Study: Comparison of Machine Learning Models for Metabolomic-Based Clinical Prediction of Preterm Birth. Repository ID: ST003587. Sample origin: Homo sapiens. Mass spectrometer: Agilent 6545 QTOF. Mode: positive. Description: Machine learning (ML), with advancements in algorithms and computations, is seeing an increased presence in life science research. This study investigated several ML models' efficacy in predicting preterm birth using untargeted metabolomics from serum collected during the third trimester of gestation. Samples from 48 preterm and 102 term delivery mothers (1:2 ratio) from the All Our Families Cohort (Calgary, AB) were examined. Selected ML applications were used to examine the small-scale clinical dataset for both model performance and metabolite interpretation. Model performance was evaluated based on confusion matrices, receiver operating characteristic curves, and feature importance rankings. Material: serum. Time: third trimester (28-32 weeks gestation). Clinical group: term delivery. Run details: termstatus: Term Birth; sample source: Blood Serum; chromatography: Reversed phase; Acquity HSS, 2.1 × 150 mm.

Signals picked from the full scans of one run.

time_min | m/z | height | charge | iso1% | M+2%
0.82 | 514.873 | 1.3e3 | - | - | -
0.82 | 582.860 | 9.9e2 | - | - | -
0.82 | 106.950 | 9.7e2 | - | - | -
0.82 | 650.847 | 9.5e2 | - | - | -
0.82 | 786.822 | 9.1e2 | - | - | -
0.82 | 940.817 | 8.1e2 | - | - | -
0.82 | 710.848 | 7.5e2 | - | - | -
0.83 | 448.177 | 1.6e3 | - | - | -
0.84 | 454.202 | 1.1e3 | - | - | -
0.84 | 420.883 | 5.9e3 | - | - | -
0.84 | 352.896 | 4.7e3 | - | - | -
0.84 | 221.018 | 4.2e3 | - | - | -
0.84 | 488.871 | 3.9e3 | - | - | -
0.84 | 556.857 | 2.9e3 | - | - | -
0.84 | 624.845 | 2.9e3 | - | - | -
0.84 | 422.881 | 1.4e3 | - | - | -
0.84 | 558.856 | 9.9e2 | - | - | -
0.84 | 490.868 | 9.2e2 | - | - | -
0.84 | 298.064 | 8.9e2 | - | - | -
0.85 | 484.052 | 3.1e3 | - | - | -
0.85 | 232.896 | 2.4e3 | - | - | -
0.85 | 410.855 | 2.0e3 | - | - | -
0.85 | 553.166 | 1.8e3 | - | - | -
0.85 | 284.909 | 1.8e3 | - | - | -
0.85 | 478.841 | 1.4e3 | - | - | -
0.85 | 191.040 | 1.3e3 | - | - | -
0.85 | 546.828 | 1.3e3 | - | - | -
0.85 | 354.893 | 1.3e3 | - | - | -
0.85 | 412.852 | 1.2e3 | - | - | -
0.85 | 552.039 | 1.0e3 | - | - | -
0.85 | 673.167 | 9.4e2 | - | - | -
0.85 | 342.867 | 1.2e3 | - | - | -
0.85 | 344.864 | 9.8e2 | - | - | -
0.86 | 274.880 | 1.0e3 | - | - | -
0.86 | 400.826 | 9.6e2 | - | - | -
0.86 | 402.823 | 9.3e2 | - | - | -
0.86 | 364.052 | 1.9e3 | - | - | -
0.87 | 206.893 | 3.0e3 | - | - | -
0.88 | 208.891 | 1.8e3 | - | - | -
0.88 | 200.068 | 1.6e3 | - | - | -
0.88 | 392.794 | 7.5e2 | - | - | -
0.89 | 156.042 | 1.7e3 | - | - | -
0.89 | 264.851 | 9.9e2 | - | - | -
0.89 | 266.849 | 9.2e2 | - | - | -
0.90 | 338.049 | 3.3e3 | - | - | -
0.90 | 152.022 | 2.4e3 | - | - | -
0.90 | 249.105 | 1.0e3 | - | - | -
0.90 | 383.114 | 2.3e3 | - | - | -
0.90 | 60.080 | 8.0e2 | - | - | -
0.91 | 90.091 | 5.3e3 | - | - | -
0.91 | 219.026 | 2.4e3 | - | - | -
0.91 | 96.922 | 2.1e3 | - | - | -
0.91 | 314.778 | 1.7e3 | - | - | -
0.91 | 164.119 | 1.6e3 | - | - | -
0.91 | 129.102 | 1.5e3 | - | - | -
0.91 | 106.086 | 1.0e3 | - | - | -
0.91 | 227.125 | 4.8e3 | - | - | -
0.91 | 256.820 | 4.4e3 | - | - | -
0.91 | 258.817 | 2.0e3 | - | - | -
0.91 | 430.695 | 1.4e3 | - | - | -
0.91 | 432.692 | 1.3e3 | - | - | -
0.91 | 316.775 | 1.1e3 | - | - | -
0.91 | 312.781 | 1.1e3 | - | - | -
0.91 | 428.697 | 7.7e2 | - | - | -
0.91 | 376.927 | 7.7e2 | - | - | -
0.91 | 200.859 | 7.6e2 | - | - | -
0.92 | 80.947 | 4.8e3 | - | - | -
0.92 | 254.823 | 3.2e3 | - | - | -
0.92 | 372.737 | 2.0e3 | - | - | -
0.92 | 374.733 | 1.4e3 | - | - | -
0.92 | 490.650 | 9.1e2 | - | - | -
0.92 | 370.738 | 9.0e2 | - | - | -
0.92 | 154.058 | 8.8e2 | - | - | -
0.92 | 196.864 | 2.5e3 | - | - | -
0.92 | 160.035 | 1.5e3 | - | - | -
0.92 | 82.945 | 1.5e3 | - | - | -
0.92 | 378.924 | 8.1e2 | - | - | -
0.93 | 198.862 | 2.6e3 | - | - | -
0.93 | 139.086 | 8.3e2 | - | - | -
0.94 | 74.096 | 2.5e3 | - | - | -
0.95 | 110.060 | 2.0e3 | - | - | -
0.95 | 271.214 | 5.3e3 | 1 | 12 | 30
0.95 | 204.055 | 1.8e3 | - | - | -
0.95 | 108.080 | 7.6e2 | - | - | -
0.96 | 158.117 | 3.1e3 | 1 | 10 | -
0.96 | 218.156 | 2.0e3 | - | - | -
0.96 | 123.091 | 1.8e3 | - | - | -
0.96 | 116.107 | 1.7e3 | - | - | -
0.96 | 169.058 | 1.6e3 | - | - | -
0.96 | 237.051 | 1.5e3 | - | - | -
0.96 | 318.968 | 1.2e3 | - | - | -
0.96 | 261.011 | 1.2e3 | - | - | -
0.96 | 251.195 | 8.6e2 | - | - | -
0.96 | 102.128 | 2.8e3 | - | - | -
0.96 | 143.118 | 1.8e3 | - | - | -
0.96 | 153.102 | 1.6e3 | - | - | -
0.96 | 174.151 | 1.4e3 | - | - | -
0.96 | 176.127 | 1.2e3 | - | - | -
0.96 | 217.156 | 1.1e3 | - | - | -
0.96 | 99.091 | 1.1e3 | - | - | -
0.96 | 262.065 | 1.0e3 | - | - | -
0.96 | 215.175 | 9.9e2 | - | - | -
0.96 | 172.133 | 9.7e2 | - | - | -
0.96 | 124.076 | 9.5e2 | - | - | -
0.96 | 302.125 | 9.4e2 | - | - | -
0.96 | 206.138 | 9.0e2 | - | - | -
0.97 | 154.085 | 4.5e3 | - | - | -
0.97 | 340.046 | 8.9e2 | - | - | -
0.97 | 178.086 | 8.4e2 | - | - | -
0.97 | 156.101 | 7.7e2 | - | - | -
0.97 | 208.154 | 7.5e2 | - | - | -
0.97 | 180.101 | 2.6e3 | - | - | -
0.97 | 146.092 | 2.5e3 | - | - | -
0.97 | 158.153 | 2.3e3 | - | - | -
0.97 | 175.118 | 1.3e3 | - | - | -
0.98 | 102.091 | 1.2e3 | - | - | -
0.98 | 174.122 | 1.4e3 | - | - | -
0.98 | 184.107 | 1.3e3 | - | - | -
0.98 | 215.138 | 1.0e3 | - | - | -
0.99 | 282.095 | 1.1e3 | - | - | -
0.99 | 208.094 | 1.0e3 | - | - | -
0.99 | 291.068 | 9.4e2 | - | - | -
0.99 | 174.013 | 7.7e2 | - | - | -
1.00 | 147.076 | 2.8e3 | - | - | -
1.00 | 166.085 | 2.6e3 | - | - | -
1.00 | 213.123 | 2.3e3 | - | - | -
1.00 | 141.068 | 1.6e3 | - | - | -
1.00 | 174.095 | 9.8e2 | - | - | -
1.00 | 172.040 | 7.8e2 | - | - | -
1.00 | 138.054 | 4.7e3 | - | - | -
1.00 | 120.065 | 1.6e3 | - | - | -
1.00 | 178.107 | 1.4e3 | - | - | -
1.00 | 145.105 | 1.2e3 | - | - | -
1.00 | 228.123 | 8.9e2 | - | - | -
1.00 | 226.114 | 8.8e2 | - | - | -
1.01 | 241.154 | 2.3e3 | - | - | -
1.01 | 261.093 | 8.5e2 | - | - | -
1.01 | 203.142 | 1.2e3 | - | - | -
1.01 | 247.078 | 8.1e2 | - | - | -
1.02 | 186.112 | 2.9e3 | - | - | -
1.02 | 188.128 | 2.2e3 | - | - | -
1.02 | 204.123 | 1.3e3 | - | - | -
1.02 | 152.069 | 9.8e2 | - | - | -
1.02 | 156.138 | 8.4e2 | - | - | -
1.02 | 199.107 | 5.8e3 | - | - | -
1.02 | 169.035 | 3.0e3 | - | - | -
1.02 | 198.073 | 2.7e3 | - | - | -
1.02 | 208.069 | 2.5e3 | - | - | -
1.02 | 219.083 | 1.6e3 | - | - | -
1.02 | 231.044 | 1.3e3 | - | - | -
1.03 | 240.083 | 5.0e3 | 1 | 11 | -
1.03 | 216.097 | 2.7e3 | 1 | 26 | -
1.03 | 160.097 | 1.5e3 | - | - | -
1.03 | 242.100 | 1.0e3 | - | - | -
1.03 | 230.063 | 9.4e2 | - | - | -
1.03 | 280.138 | 2.4e3 | - | - | -
1.03 | 291.104 | 1.9e3 | - | - | -
1.03 | 229.118 | 1.8e3 | - | - | -
1.03 | 156.063 | 1.5e3 | - | - | -
1.03 | 170.079 | 1.5e3 | - | - | -
1.03 | 217.118 | 1.3e3 | - | - | -
1.03 | 142.047 | 1.3e3 | - | - | -
1.03 | 210.073 | 1.0e3 | - | - | -
1.03 | 262.127 | 1.0e3 | - | - | -
1.03 | 299.195 | 9.8e2 | - | - | -
1.03 | 250.104 | 8.8e2 | - | - | -
1.03 | 110.070 | 8.8e2 | - | - | -
1.03 | 129.065 | 8.6e2 | - | - | -
1.03 | 203.088 | 7.8e2 | - | - | -
1.04 | 187.058 | 4.3e3 | 1 | 8 | -
1.04 | 231.083 | 3.5e3 | 1 | 14 | -
1.04 | 260.112 | 2.7e3 | - | - | -
1.04 | 150.058 | 2.4e3 | - | - | -
1.04 | 202.107 | 1.9e3 | 1 | 23 | -
1.04 | 172.097 | 1.8e3 | - | - | -
1.04 | 190.107 | 1.8e3 | - | - | -
1.04 | 200.089 | 1.3e3 | - | - | -
1.04 | 139.051 | 1.0e3 | - | - | -
1.04 | 224.089 | 9.9e2 | - | - | -
1.04 | 320.157 | 9.6e2 | - | - | -
1.04 | 305.120 | 9.5e2 | - | - | -
1.04 | 249.036 | 8.9e2 | - | - | -
1.05 | 217.068 | 2.7e3 | - | - | -
1.05 | 188.091 | 2.3e3 | - | - | -
1.05 | 182.081 | 2.0e3 | - | - | -
1.05 | 232.117 | 2.0e3 | - | - | -
1.05 | 212.090 | 9.6e2 | - | - | -
1.05 | 126.054 | 5.3e3 | - | - | -
1.05 | 289.088 | 1.6e3 | 1 | 18 | -
1.05 | 223.082 | 1.4e3 | - | - | -
1.05 | 205.048 | 1.3e3 | - | - | -
1.05 | 244.079 | 8.4e2 | - | - | -
1.05 | 275.109 | 7.9e2 | - | - | -
1.06 | 220.117 | 3.2e3 | - | - | -
1.06 | 324.128 | 1.5e3 | - | - | -
1.06 | 128.070 | 1.4e3 | - | - | -
1.06 | 205.067 | 1.3e3 | - | - | -
1.06 | 243.084 | 1.1e3 | - | - | -
1.06 | 175.048 | 8.7e2 | - | - | -
1.07 | 228.084 | 1.4e3 | - | - | -
1.07 | 127.073 | 1.3e3 | - | - | -
1.08 | 127.048 | 1.4e3 | - | - | -
1.08 | 114.090 | 2.5e3 | - | - | -
1.08 | 70.065 | 1.6e3 | - | - | -
1.10 | 192.086 | 2.5e3 | - | - | -
1.10 | 133.105 | 1.0e3 | - | - | -
1.11 | 184.058 | 9.0e2 | - | - | -
1.12 | 86.096 | 1.7e3 | - | - | -
1.12 | 154.047 | 3.2e3 | - | - | -
1.13 | 153.065 | 1.1e3 | - | - | -
1.13 | 249.106 | 9.2e2 | - | - | -
1.13 | 100.075 | 1.3e3 | - | - | -
1.14 | 89.071 | 8.9e2 | - | - | -
1.15 | 98.984 | 2.0e3 | - | - | -
1.15 | 222.096 | 8.8e2 | - | - | -
1.15 | 224.936 | 8.0e2 | - | - | -
1.16 | 172.956 | 8.4e2 | - | - | -
1.17 | 131.929 | 2.0e3 | - | - | -
1.17 | 156.036 | 1.9e3 | - | - | -
1.17 | 223.048 | 1.6e3 | - | - | -
1.18 | 238.013 | 2.6e3 | - | - | -
1.18 | 103.022 | 4.2e3 | - | - | -
1.18 | 114.024 | 1.5e3 | - | - | -
1.18 | 94.017 | 9.1e2 | - | - | -
1.18 | 157.083 | 8.0e2 | - | - | -
1.19 | 81.009 | 1.6e3 | - | - | -
1.20 | 209.060 | 3.4e3 | - | - | -
1.20 | 182.950 | 1.4e3 | - | - | -
1.20 | 112.990 | 1.4e3 | - | - | -
1.20 | 120.014 | 1.1e3 | - | - | -
1.20 | 202.059 | 7.8e2 | - | - | -
1.21 | 112.530 | 4.3e3 | - | - | -
1.21 | 215.069 | 3.9e3 | - | - | -
1.21 | 104.039 | 1.7e3 | - | - | -
1.21 | 193.997 | 1.2e3 | - | - | -
1.21 | 286.043 | 8.9e2 | - | - | -
1.21 | 85.498 | 8.2e2 | - | - | -
1.22 | 113.963 | 4.5e3 | - | - | -
1.22 | 188.000 | 2.0e3 | - | - | -
1.22 | 94.504 | 1.4e3 | - | - | -
1.22 | 269.053 | 5.2e3 | 1 | 8 | -
1.22 | 145.047 | 7.6e2 | - | - | -
1.23 | 158.045 | 1.9e3 | - | - | -
1.23 | 132.003 | 1.3e3 | - | - | -
1.23 | 192.979 | 4.2e3 | - | - | -
1.23 | 66.004 | 2.5e3 | - | - | -
1.23 | 89.507 | 2.1e3 | - | - | -
1.23 | 136.048 | 2.0e3 | - | - | -
1.23 | 86.517 | 1.6e3 | - | - | -
1.23 | 137.019 | 1.2e3 | - | - | -
1.23 | 191.971 | 1.0e3 | - | - | -
1.25 | 270.107 | 2.0e3 | - | - | -
1.25 | 324.127 | 1.9e3 | - | - | -
1.25 | 313.080 | 1.3e3 | - | - | -
1.25 | 196.042 | 1.2e3 | - | - | -
1.25 | 149.046 | 8.9e2 | - | - | -
1.25 | 172.058 | 8.7e2 | - | - | -
1.26 | 214.068 | 5.3e3 | - | - | -
1.26 | 205.067 | 4.8e3 | - | - | -
1.26 | 240.083 | 4.0e3 | - | - | -
1.26 | 219.083 | 4.0e3 | - | - | -
1.26 | 221.032 | 3.3e3 | - | - | -
1.26 | 156.063 | 2.3e3 | - | - | -
1.26 | 247.078 | 2.2e3 | - | - | -
1.26 | 140.031 | 1.4e3 | - | - | -
1.26 | 167.089 | 1.1e3 | - | - | -
1.26 | 199.107 | 6.0e3 | - | - | -
1.26 | 230.063 | 2.9e3 | - | - | -
1.26 | 174.150 | 2.1e3 | - | - | -
1.26 | 179.080 | 2.0e3 | - | - | -
1.26 | 287.649 | 1.8e3 | - | - | -
1.26 | 203.138 | 1.7e3 | - | - | -
1.26 | 267.057 | 1.5e3 | - | - | -
1.26 | 222.131 | 1.2e3 | - | - | -
1.26 | 217.123 | 9.7e2 | - | - | -
1.26 | 227.104 | 8.9e2 | - | - | -
1.26 | 181.099 | 8.3e2 | - | - | -
1.26 | 315.001 | 8.1e2 | - | - | -
1.27 | 186.112 | 5.7e3 | - | - | -
1.27 | 102.127 | 5.4e3 | 1 | 11 | -
1.27 | 148.096 | 4.3e3 | - | - | -
1.27 | 104.052 | 3.8e3 | - | - | -
1.27 | 144.102 | 3.7e3 | - | - | -
1.27 | 158.117 | 3.6e3 | - | - | -
1.27 | 215.174 | 3.4e3 | - | - | -
1.27 | 299.195 | 3.4e3 | 1 | 15 | -
1.27 | 208.153 | 2.9e3 | - | - | -
1.27 | 128.070 | 2.9e3 | - | - | -
1.27 | 302.120 | 2.8e3 | 1 | 22 | -
1.27 | 219.102 | 2.7e3 | - | - | -
1.27 | 160.106 | 2.6e3 | - | - | -
1.27 | 228.122 | 2.6e3 | - | - | -
1.27 | 152.069 | 2.4e3 | - | - | -
1.27 | 246.096 | 2.4e3 | - | - | -
1.27 | 216.122 | 2.4e3 | - | - | -
1.27 | 152.031 | 2.3e3 | - | - | -
1.27 | 231.046 | 2.3e3 | - | - | -
1.27 | 299.028 | 2.2e3 | - | - | -
1.27 | 204.123 | 2.2e3 | - | - | -
1.27 | 116.106 | 2.0e3 | - | - | -
1.27 | 147.076 | 2.0e3 | - | - | -
1.27 | 293.169 | 2.0e3 | - | - | -
1.27 | 204.062 | 1.9e3 | - | - | -
1.27 | 102.055 | 1.9e3 | - | - | -
1.27 | 172.040 | 1.8e3 | - | - | -
1.27 | 381.135 | 1.8e3 | - | - | -
1.27 | 84.044 | 1.7e3 | - | - | -
1.27 | 312.110 | 1.7e3 | - | - | -
1.27 | 318.078 | 1.7e3 | - | - | -
1.27 | 288.144 | 1.6e3 | - | - | -
1.27 | 191.020 | 1.6e3 | - | - | -
1.27 | 209.089 | 1.5e3 | - | - | -
1.27 | 308.132 | 1.4e3 | - | - | -
1.27 | 284.169 | 1.3e3 | - | - | -
1.27 | 248.112 | 1.3e3 | - | - | -
1.27 | 297.179 | 1.2e3 | - | - | -
1.27 | 187.109 | 1.2e3 | - | - | -
1.27 | 230.110 | 1.2e3 | - | - | -
1.27 | 250.127 | 1.2e3 | - | - | -
1.27 | 176.127 | 1.2e3 | - | - | -
1.27 | 211.068 | 1.1e3 | - | - | -
1.27 | 260.043 | 1.0e3 | - | - | -
1.27 | 224.089 | 1.0e3 | - | - | -
1.27 | 132.065 | 9.9e2 | - | - | -
1.27 | 143.117 | 9.5e2 | - | - | -
1.27 | 277.089 | 8.9e2 | - | - | -
1.27 | 293.242 | 8.9e2 | - | - | -
1.27 | 246.133 | 8.8e2 | - | - | -
1.27 | 227.138 | 8.6e2 | - | - | -
1.27 | 126.026 | 8.3e2 | - | - | -
1.27 | 292.137 | 8.3e2 | - | - | -
1.27 | 275.117 | 7.9e2 | - | - | -
1.27 | 157.097 | 7.9e2 | - | - | -
1.27 | 98.096 | 7.8e2 | - | - | -
1.27 | 171.148 | 7.8e2 | - | - | -
1.27 | 223.106 | 7.7e2 | - | - | -
1.27 | 99.091 | 7.6e2 | - | - | -
1.27 | 247.129 | 7.6e2 | - | - | -
1.27 | 142.122 | 7.5e2 | - | - | -
1.27 | 166.085 | 4.7e3 | - | - | -
1.27 | 110.059 | 4.6e3 | - | - | -
1.27 | 146.091 | 4.5e3 | - | - | -
1.27 | 96.044 | 4.4e3 | - | - | -
1.27 | 95.048 | 4.3e3 | - | - | -
1.27 | 139.050 | 4.0e3 | - | - | -
1.27 | 244.127 | 3.9e3 | - | - | -
1.27 | 176.091 | 3.6e3 | - | - | -
1.27 | 344.133 | 3.1e3 | 1 | 17 | -
1.27 | 242.099 | 3.0e3 | - | - | -
1.27 | 153.064 | 2.9e3 | - | - | -
1.27 | 156.101 | 2.8e3 | - | - | -
1.27 | 198.112 | 2.8e3 | - | - | -
1.27 | 144.112 | 2.4e3 | - | - | -
1.27 | 289.088 | 2.4e3 | - | - | -
1.27 | 172.096 | 2.4e3 | - | - | -
1.27 | 190.053 | 2.4e3 | - | - | -
1.27 | 337.145 | 2.3e3 | 1 | 18 | -
1.27 | 138.090 | 2.3e3 | - | - | -
1.27 | 146.117 | 2.3e3 | - | - | -
1.27 | 200.095 | 2.2e3 | - | - | -
1.27 | 305.083 | 2.2e3 | - | - | -
1.27 | 153.040 | 1.9e3 | - | - | -
1.27 | 172.133 | 1.9e3 | - | - | -
1.27 | 259.128 | 1.8e3 | - | - | -
1.27 | 184.107 | 1.6e3 | - | - | -
1.27 | 234.097 | 1.5e3 | - | - | -
1.27 | 206.138 | 1.5e3 | - | - | -
1.27 | 212.090 | 1.4e3 | - | - | -
1.27 | 201.123 | 1.4e3 | - | - | -
1.27 | 170.081 | 1.3e3 | - | - | -
1.27 | 196.096 | 1.3e3 | - | - | -
1.27 | 323.195 | 1.2e3 | - | - | -
1.27 | 170.117 | 1.2e3 | - | - | -
1.27 | 190.143 | 1.2e3 | - | - | -
1.27 | 114.054 | 1.2e3 | - | - | -
1.27 | 206.102 | 1.2e3 | - | - | -
1.27 | 200.126 | 1.1e3 | - | - | -
1.27 | 230.137 | 1.1e3 | - | - | -
1.27 | 328.221 | 1.1e3 | - | - | -
1.27 | 171.112 | 1.1e3 | - | - | -
1.27 | 357.163 | 1.1e3 | - | - | -
1.27 | 184.093 | 1.1e3 | - | - | -
1.27 | 340.149 | 1.0e3 | - | - | -
1.27 | 155.083 | 1.0e3 | - | - | -
1.27 | 168.101 | 1.0e3 | - | - | -
1.27 | 263.109 | 1.0e3 | - | - | -
1.27 | 214.142 | 9.8e2 | - | - | -
1.27 | 102.091 | 9.7e2 | - | - | -
1.27 | 125.073 | 9.7e2 | - | - | -
1.27 | 256.030 | 9.4e2 | - | - | -
1.27 | 153.102 | 9.3e2 | - | - | -
1.27 | 128.106 | 9.1e2 | - | - | -
1.27 | 307.080 | 9.0e2 | - | - | -
1.27 | 326.122 | 8.9e2 | - | - | -
1.27 | 386.199 | 8.8e2 | - | - | -
1.27 | 234.132 | 8.7e2 | - | - | -
1.27 | 211.108 | 8.6e2 | - | - | -
1.27 | 104.070 | 8.4e2 | - | - | -
1.27 | 95.024 | 7.8e2 | - | - | -
1.27 | 108.080 | 7.7e2 | - | - | -
